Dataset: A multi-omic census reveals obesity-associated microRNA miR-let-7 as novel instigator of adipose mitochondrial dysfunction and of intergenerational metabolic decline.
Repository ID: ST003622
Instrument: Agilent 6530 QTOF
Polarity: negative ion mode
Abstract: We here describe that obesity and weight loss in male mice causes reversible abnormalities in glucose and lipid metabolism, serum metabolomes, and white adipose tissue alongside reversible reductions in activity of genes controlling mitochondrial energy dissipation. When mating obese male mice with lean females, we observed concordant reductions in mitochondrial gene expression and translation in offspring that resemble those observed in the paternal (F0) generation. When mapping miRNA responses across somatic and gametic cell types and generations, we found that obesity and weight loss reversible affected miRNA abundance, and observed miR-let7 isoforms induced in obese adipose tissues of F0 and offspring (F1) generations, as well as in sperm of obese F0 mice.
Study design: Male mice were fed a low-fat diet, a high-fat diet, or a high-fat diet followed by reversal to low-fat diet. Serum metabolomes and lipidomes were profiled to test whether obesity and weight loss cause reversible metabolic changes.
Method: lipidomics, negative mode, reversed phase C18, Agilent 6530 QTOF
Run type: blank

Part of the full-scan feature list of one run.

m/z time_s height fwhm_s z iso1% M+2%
154.999 215 1.6e3 16 - - -
216.935 215 1.2e3 5 - - -
219.001 215 1.1e3 6 - - -
197.051 215 1.3e3 4 - - -
254.218 215 1.2e3 11 - - -
423.142 215 1.2e3 14 - - -
455.103 215 9.8e2 23 - - -
397.229 216 1.1e3 8 - - -
155.027 217 1.1e3 5 - - -
417.315 217 1.1e3 14 - - -
577.406 217 1.0e3 4 - - -
195.994 217 9.2e2 8 - - -
669.004 218 1.0e3 115 - - -
325.180 218 1.0e3 4 - - -
216.932 218 1.3e3 4 - - -
240.975 219 9.7e2 4 - - -
422.138 219 1.5e3 17 - - -
398.230 219 9.5e2 11 - - -
362.981 220 1.2e3 25 - - -
569.362 220 9.3e2 6 - - -
317.282 221 1.0e3 5 - - -
352.213 221 9.8e2 17 - - -
223.139 221 1.4e3 3 - - -
319.231 221 1.0e3 6 - - -
383.312 222 1.1e3 22 - - -
401.130 223 1.2e3 5 - - -
216.936 223 1.2e3 3 - - -
217.162 223 1.0e3 6 - - -
179.053 223 1.4e3 3 - - -
403.121 223 1.1e3 32 - - -
643.414 224 1.2e3 6 - - -
523.254 224 1.1e3 6 - - -
115.074 224 9.9e2 14 - - -
197.051 224 1.5e3 8 - - -
160.974 224 1.4e3 59 - - -
611.280 224 1.2e3 7 - - -
368.242 224 9.3e2 4 - - -
134.045 224 9.2e2 31 - - -
792.861 225 9.0e2 32 - - -
277.183 225 1.5e3 65 - - -
195.080 225 1.5e3 7 - - -
155.001 225 1.5e3 5 - - -
179.057 225 1.2e3 5 - - -
335.032 225 1.1e3 19 - - -
325.182 225 1.1e3 10 - - -
285.179 225 9.8e2 22 - - -
583.402 226 1.3e3 7 1 46 -
615.312 226 1.3e3 6 - - -
402.999 227 9.9e2 4 - - -
454.279 227 9.0e2 5 - - -
335.217 227 9.6e2 19 - - -
254.219 227 9.3e2 31 - - -
234.973 228 1.3e3 6 - - -
500.174 228 1.0e3 29 - - -
390.301 228 9.4e2 6 - - -
417.034 229 1.0e3 27 - - -
381.228 229 9.6e2 25 - - -
154.997 229 1.5e3 6 - - -
195.990 229 1.1e3 13 - - -
334.075 229 1.1e3 12 - - -
121.031 230 1.7e3 27 - - -
179.055 230 1.3e3 25 - - -
321.002 230 9.5e2 15 - - -
440.997 231 1.1e3 12 - - -
301.002 231 1.0e3 11 - - -
455.102 231 9.1e2 14 - - -
216.933 232 1.1e3 8 - - -
382.011 232 9.1e2 10 - - -
223.140 232 1.4e3 7 - - -
202.031 232 1.1e3 22 - - -
983.009 233 1.5e3 76 - - -
423.145 233 1.3e3 19 - - -
216.935 233 1.1e3 13 - - -
325.309 233 1.1e3 6 - - -
218.932 233 1.0e3 9 - - -
335.031 233 1.0e3 3 - - -
417.323 233 9.0e2 8 - - -
403.002 233 1.1e3 14 - - -
219.004 234 1.2e3 33 - - -
240.978 234 9.5e2 9 - - -
197.048 234 1.7e3 27 - - -
283.033 234 1.6e3 14 - - -
195.081 235 1.4e3 5 - - -
180.971 235 9.7e2 20 - - -
685.393 235 1.6e3 5 1 48 -
121.029 235 1.5e3 3 - - -
234.975 235 1.2e3 53 - - -
633.398 235 1.1e3 5 - - -
419.236 235 9.5e2 20 - - -
202.028 236 1.3e3 11 - - -
320.999 236 1.1e3 8 - - -
181.072 236 1.0e3 4 - - -
305.160 236 9.8e2 4 - - -
311.167 237 1.3e3 8 - - -
383.317 237 1.1e3 14 - - -
232.974 237 9.8e2 9 - - -
171.099 237 1.6e3 12 - - -
300.006 238 1.3e3 3 - - -
195.992 238 1.1e3 10 - - -
154.997 238 1.5e3 4 - - -
305.212 239 1.4e3 5 - - -
715.031 239 1.2e3 6 - - -
325.183 239 9.5e2 11 - - -
134.043 239 9.1e2 6 - - -
255.010 240 1.4e3 54 - - -
321.005 240 1.1e3 5 - - -
297.269 240 1.1e3 4 - - -
146.969 240 1.4e3 26 - - -
181.069 241 1.2e3 35 - - -
448.999 241 9.3e2 9 - - -
340.127 242 1.1e3 5 - - -
157.082 242 9.7e2 7 - - -
253.034 242 1.1e3 6 - - -
305.216 243 1.7e3 7 - - -
422.137 243 1.6e3 11 - - -
335.034 243 1.1e3 23 - - -
301.004 243 9.5e2 4 - - -
160.971 244 1.2e3 3 - - -
417.314 244 9.5e2 2 - - -
139.002 245 9.7e2 3 - - -
397.225 245 1.5e3 38 - - -
340.121 245 1.1e3 3 - - -
403.008 246 1.0e3 2 - - -
301.002 246 9.2e2 4 - - -
309.276 246 9.0e2 10 - - -
401.133 247 1.2e3 42 - - -
504.998 247 1.1e3 30 - - -
417.033 247 9.8e2 18 - - -
232.973 247 9.4e2 11 - - -
240.976 247 1.0e3 8 - - -
444.982 247 1.0e3 37 - - -
305.213 248 1.7e3 47 - - -
171.097 248 1.4e3 12 - - -
181.073 248 1.3e3 5 - - -
403.117 248 9.9e2 22 - - -
1035.242 248 9.6e2 6 - - -
456.993 249 1.5e3 37 - - -
455.104 249 1.1e3 48 - - -
785.003 249 1.1e3 18 - - -
146.969 249 1.4e3 14 - - -
195.992 250 1.1e3 31 - - -
226.979 251 1.2e3 24 - - -
280.978 251 1.1e3 11 - - -
531.000 251 9.5e2 11 - - -
423.141 252 1.5e3 8 - - -
154.998 252 1.5e3 12 - - -
715.035 252 1.4e3 75 - - -
223.139 252 1.3e3 2 - - -
483.128 252 9.5e2 4 - - -
301.006 252 1.3e3 4 - - -
482.150 253 1.1e3 25 - - -
320.998 253 1.3e3 6 - - -
221.005 254 1.1e3 9 - - -
965.997 254 1.1e3 61 - - -
792.863 254 1.4e3 19 - - -
384.933 254 9.7e2 3 - - -
121.032 255 1.6e3 22 - - -
656.884 255 1.2e3 8 - - -
1036.995 255 1.0e3 34 - - -
440.998 255 9.9e2 11 - - -
283.035 255 1.7e3 23 - - -
983.006 255 1.5e3 21 - - -
362.982 255 1.2e3 30 - - -
218.931 255 1.2e3 9 - - -
417.033 255 1.0e3 26 - - -
958.967 256 9.1e2 56 - - -
423.137 256 1.3e3 4 - - -
520.965 256 9.6e2 22 - - -
240.979 256 9.3e2 6 - - -
253.030 257 1.3e3 16 - - -
202.032 257 1.3e3 10 - - -
309.277 257 1.1e3 5 - - -
305.154 257 9.9e2 5 - - -
216.934 258 1.3e3 34 - - -
118.969 258 9.7e2 33 - - -
337.229 258 1.5e3 36 - - -
715.040 258 1.3e3 2 - - -
203.024 259 1.0e3 4 - - -
422.132 259 1.7e3 9 - - -
121.031 259 1.5e3 5 - - -
415.306 259 1.3e3 39 - - -
197.050 260 1.5e3 9 - - -
297.240 260 1.2e3 9 - - -
495.367 260 1.3e3 3 - - -
397.225 261 1.3e3 30 - - -
179.052 261 1.1e3 3 - - -
219.005 261 1.1e3 16 - - -
340.124 261 1.3e3 18 - - -
464.015 261 9.4e2 39 - - -
202.035 262 1.1e3 3 - - -
341.107 262 1.7e3 9 - - -
423.144 262 1.4e3 9 - - -
157.082 262 1.0e3 28 - - -
180.972 263 1.5e3 32 - - -
121.034 263 1.3e3 2 - - -
280.977 263 9.6e2 8 - - -
146.972 263 1.2e3 13 - - -
440.999 264 1.3e3 28 - - -
422.135 265 1.4e3 6 - - -
203.029 265 1.2e3 26 - - -
